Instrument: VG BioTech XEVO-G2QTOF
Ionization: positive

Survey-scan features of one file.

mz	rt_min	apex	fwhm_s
141.958	0.24	6.0e1	6
97.967	0.30	1.0e2	2
97.969	0.60	8.0e1	7
111.004	1.24	6.2e1	8
153.041	1.61	1.7e2	5
110.036	1.68	7.3e1	2
122.067	1.78	2.8e2	6
77.038	1.78	2.0e2	3
103.053	1.78	1.8e2	6
93.068	1.79	1.8e2	4
91.057	1.79	1.2e2	3
123.069	1.79	6.6e1	2
91.054	1.79	1.9e2	2
138.092	1.80	2.5e2	5
121.064	1.81	3.8e3	6
138.088	1.81	1.3e2	4
163.039	2.03	3.1e2	5
164.037	2.03	8.8e1	4
308.196	2.04	6.1e2	2
281.113	2.12	2.9e2	3
72.079	2.17	3.7e1	4
72.077	2.39	7.8e1	2
234.112	2.40	1.6e3	3
135.043	2.41	1.0e2	3
89.036	2.41	4.2e1	4
117.032	2.42	1.2e2	3
91.055	2.47	1.5e2	4
119.051	2.47	1.2e2	4
147.044	2.48	8.9e2	3
235.145	2.48	3.0e2	4
163.037	2.66	1.6e2	7
89.106	2.71	2.1e2	3
206.080	2.81	9.7e1	2
98.061	2.81	9.3e1	4
242.118	2.83	1.7e2	7
233.096	2.85	8.5e1	7
241.617	2.86	4.6e2	5
234.107	2.86	6.9e1	7
297.073	2.89	8.3e1	6
241.613	2.91	1.1e2	3
134.032	2.94	3.6e1	8
251.140	2.99	1.7e2	5
163.038	3.08	8.2e3	5
145.027	3.08	8.5e2	4
135.042	3.08	5.7e2	5
355.100	3.08	3.8e2	3
89.038	3.08	1.6e2	3
220.100	3.21	2.2e2	8
163.039	3.22	1.6e2	6
605.234	3.42	2.3e2	3
163.040	3.42	1.9e2	5
649.217	3.88	2.5e3	5
648.214	3.88	1.6e3	5
121.062	3.94	2.7e2	4
121.066	4.02	1.9e2	4
314.138	4.14	8.6e2	4
145.027	4.15	1.5e2	1
344.143	4.21	1.5e2	3
178.058	4.22	7.5e1	3
630.202	4.50	2.0e3	3
509.190	4.52	4.0e2	3
122.027	4.52	9.3e1	3
510.182	4.65	2.4e2	6
511.196	4.65	7.8e1	5
511.173	4.65	7.4e1	3
632.217	4.66	2.7e3	3
494.189	4.66	1.3e2	3
492.187	4.67	1.1e2	5
630.199	4.76	7.4e2	9
491.175	4.76	1.2e2	7
527.191	4.78	4.1e2	5
510.178	4.78	3.9e2	3
509.187	4.86	1.9e2	4
777.255	4.88	5.1e3	3
217.082	4.88	8.2e2	3
130.050	4.90	9.2e1	4
499.210	4.90	6.3e1	7
760.242	4.90	8.6e1	4
499.196	4.91	1.1e2	4
527.191	5.01	5.4e2	4
481.177	5.01	6.0e1	6
509.183	5.03	5.3e2	4
491.171	5.10	1.2e3	7
185.100	5.23	3.5e1	9
493.177	5.25	3.7e2	6
467.179	5.27	5.8e1	6
512.190	5.29	1.6e2	4
494.193	5.29	5.5e1	5
187.113	5.30	2.2e1	4
528.192	5.41	7.6e1	2
625.156	5.42	4.3e2	8
499.181	5.42	1.2e2	7
510.189	5.42	1.0e2	6
509.179	5.43	2.5e2	8
499.200	5.43	1.8e2	6
429.158	5.45	8.2e1	4
491.172	5.48	1.0e2	6
527.196	5.49	1.7e2	7
510.179	5.57	3.5e2	3
510.197	5.57	1.6e2	4
171.080	5.57	1.1e2	4
491.170	5.57	1.1e2	2
173.093	5.68	5.0e1	6
509.180	5.69	1.1e3	4
528.195	5.69	1.8e2	5
511.214	5.70	7.8e1	4
510.167	5.70	2.3e2	6
463.169	5.70	1.8e2	4
484.217	5.79	3.1e2	5
484.204	5.82	4.8e2	7
483.202	5.88	1.6e3	8
485.195	5.90	6.0e1	5
491.169	6.02	1.0e3	5
509.178	6.19	2.7e2	1
255.214	6.29	4.4e1	3
405.280	6.31	1.3e2	2
493.188	6.61	9.0e2	6
430.181	6.61	3.8e1	6
145.062	6.62	7.5e1	3
431.178	6.62	5.9e1	3
131.085	6.63	4.9e1	3
189.087	6.64	1.0e2	4
493.184	7.70	5.2e2	3
511.196	7.70	1.8e3	3
1021.388	7.70	6.2e2	3
1022.372	7.70	2.5e2	4
475.187	7.72	3.8e1	3
475.166	7.74	5.8e1	3
147.930	11.56	1.7e2	4
108.905	11.59	9.4e1	3
149.930	11.66	2.6e2	5
108.906	11.77	3.6e1	5
224.164	11.89	1.7e2	8
147.931	12.14	2.6e2	9
149.931	12.28	2.0e2	9
108.902	12.32	7.2e1	4
147.933	12.43	1.5e2	6
147.930	12.46	2.1e2	7
106.904	12.56	5.6e1	5
141.961	13.01	7.1e1	8
97.968	13.29	7.4e1	8
96.960	13.40	5.0e1	8
141.957	13.48	9.9e1	4
141.959	13.56	1.3e2	2
100.933	13.73	2.8e1	5
97.967	13.92	1.9e2	4
141.951	14.01	4.2e1	7
141.959	14.02	1.8e2	4
97.970	14.08	1.7e2	5
141.955	14.09	9.0e1	1
97.966	14.12	5.8e1	3
141.961	14.22	7.6e1	4
97.967	14.27	1.3e2	4
141.959	14.31	9.1e1	3
97.969	14.53	1.7e2	3
141.955	14.54	5.6e1	5
141.958	14.63	8.9e1	4
97.968	14.75	1.3e2	6
141.957	14.82	9.3e1	3
97.968	14.90	1.0e2	2
